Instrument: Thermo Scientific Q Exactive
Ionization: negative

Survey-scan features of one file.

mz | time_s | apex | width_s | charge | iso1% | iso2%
147.018 | 742 | 4.1e5 | 13 | - | - | -
105.003 | 742 | 1.5e5 | 28 | - | - | -
223.153 | 742 | 1.2e5 | 3 | - | - | -
100.030 | 743 | 6.9e5 | 6 | - | - | -
98.007 | 743 | 2.7e5 | 34 | - | - | -
100.991 | 743 | 1.2e5 | 13 | - | - | -
78.035 | 743 | 1.2e5 | 11 | - | - | -
125.052 | 743 | 1.2e5 | 36 | - | - | -
356.981 | 743 | 1.1e5 | 10 | - | - | -
185.158 | 743 | 7.4e5 | 5 | - | - | -
125.018 | 743 | 5.2e5 | 17 | - | - | -
145.070 | 743 | 4.7e5 | 8 | - | - | -
243.081 | 743 | 1.5e5 | 38 | - | - | -
73.029 | 743 | 5.1e5 | 3 | - | - | -
138.019 | 743 | 4.4e5 | 27 | - | - | -
294.029 | 743 | 1.7e5 | 39 | - | - | -
248.999 | 743 | 1.6e5 | 13 | - | - | -
370.108 | 745 | 3.2e5 | 10 | - | - | -
94.030 | 745 | 4.6e5 | 7 | - | - | -
135.030 | 745 | 3.8e5 | 10 | - | - | -
134.047 | 745 | 3.8e5 | 3 | - | - | -
117.019 | 745 | 3.0e5 | 12 | - | - | -
125.018 | 746 | 5.1e5 | 4 | 1 | 8 | -
74.999 | 746 | 5.0e5 | 6 | - | - | -
101.060 | 746 | 2.3e5 | 1 | - | - | -
182.009 | 746 | 4.1e5 | 11 | 1 | 13 | -
156.030 | 746 | 2.9e5 | 7 | - | - | -
227.086 | 746 | 2.6e5 | 53 | - | - | -
89.043 | 747 | 8.7e5 | 6 | - | - | -
141.038 | 747 | 3.6e5 | 10 | - | - | -
134.047 | 747 | 3.6e5 | 1 | - | - | -
114.056 | 748 | 3.5e5 | 46 | - | - | -
112.040 | 748 | 2.6e5 | 8 | - | - | -
159.066 | 748 | 1.5e5 | 22 | - | - | -
94.030 | 748 | 4.0e5 | 6 | - | - | -
221.155 | 749 | 3.7e5 | 13 | - | - | -
134.047 | 749 | 3.4e5 | 2 | - | - | -
208.054 | 749 | 2.8e5 | 7 | - | - | -
191.019 | 749 | 3.2e5 | 61 | - | - | -
396.144 | 749 | 2.9e5 | 8 | 1 | 32 | -
307.093 | 749 | 1.7e5 | 7 | - | - | -
212.067 | 749 | 8.5e5 | 11 | - | - | -
253.086 | 749 | 6.7e5 | 10 | 1 | 10 | -
393.133 | 749 | 3.4e5 | 7 | - | - | -
395.140 | 749 | 1.6e5 | 10 | - | - | -
144.960 | 749 | 1.2e5 | 2 | - | - | -
92.007 | 749 | 1.2e5 | 2 | - | - | -
398.150 | 750 | 2.5e5 | 8 | - | - | -
220.950 | 751 | 2.0e5 | 2 | - | - | -
209.057 | 751 | 2.9e5 | 7 | - | - | -
125.018 | 752 | 5.4e5 | 21 | 1 | 6 | -
116.972 | 753 | 2.5e5 | 62 | - | - | -
184.997 | 753 | 2.4e5 | 3 | - | - | -
92.928 | 756 | 1.2e5 | 14 | - | - | -
184.997 | 757 | 1.3e5 | 1 | - | - | -
119.947 | 757 | 2.3e5 | 13 | - | - | -
102.056 | 759 | 5.6e5 | 28 | 1 | 5 | -
185.158 | 759 | 1.2e5 | 7 | - | - | -
161.045 | 760 | 4.5e5 | 12 | - | - | -
259.129 | 761 | 5.2e5 | 15 | 1 | 14 | -
101.061 | 764 | 2.2e5 | 53 | - | - | -
304.060 | 764 | 3.5e5 | 17 | - | - | -
330.020 | 764 | 2.6e5 | 10 | 1 | 8 | -
327.046 | 765 | 2.1e5 | 10 | 1 | 9 | -
261.067 | 765 | 1.7e5 | 21 | - | - | -
513.074 | 765 | 1.4e5 | 6 | 1 | 17 | -
491.093 | 765 | 1.9e5 | 5 | 1 | 13 | -
303.001 | 766 | 1.6e5 | 11 | - | - | -
356.171 | 768 | 1.1e5 | 28 | - | - | -
320.073 | 768 | 2.0e5 | 9 | - | - | -
118.013 | 771 | 1.5e5 | 9 | - | - | -
94.980 | 771 | 8.0e5 | 96 | - | - | -
290.088 | 772 | 2.2e5 | 9 | 1 | 13 | -
254.015 | 773 | 1.9e5 | 31 | - | - | -
309.039 | 776 | 1.9e5 | 7 | - | - | -
99.006 | 778 | 2.6e5 | 57 | - | - | -
105.989 | 778 | 8.5e5 | 67 | - | - | -
235.953 | 779 | 3.2e5 | 27 | - | - | -
362.102 | 779 | 2.2e5 | 7 | 1 | 15 | -
243.092 | 779 | 1.1e5 | 9 | - | - | -
278.000 | 780 | 3.6e5 | 27 | - | - | -
131.046 | 780 | 1.2e5 | 7 | - | - | -
224.023 | 785 | 8.3e5 | 8 | 1 | 7 | -
320.047 | 785 | 1.7e5 | 28 | 1 | 17 | -
148.991 | 785 | 1.1e5 | 8 | - | - | -
83.025 | 786 | 7.9e5 | 69 | - | - | -
253.086 | 786 | 5.1e5 | 9 | - | - | -
134.894 | 786 | 4.6e5 | 56 | - | - | -
220.028 | 786 | 3.8e5 | 8 | 1 | 11 | -
273.052 | 786 | 3.7e5 | 7 | - | - | -
152.986 | 786 | 3.7e5 | 7 | - | - | -
254.981 | 786 | 1.8e5 | 7 | - | - | -
207.080 | 786 | 1.5e5 | 8 | - | - | -
140.963 | 786 | 1.2e5 | 18 | - | - | -
144.959 | 788 | 7.6e5 | 6 | - | - | -
202.072 | 788 | 4.2e5 | 10 | - | - | -
100.991 | 788 | 2.0e5 | 10 | - | - | -
292.080 | 788 | 1.4e5 | 8 | - | - | -
229.991 | 790 | 5.3e5 | 11 | - | - | -
166.996 | 790 | 2.7e5 | 10 | - | - | -
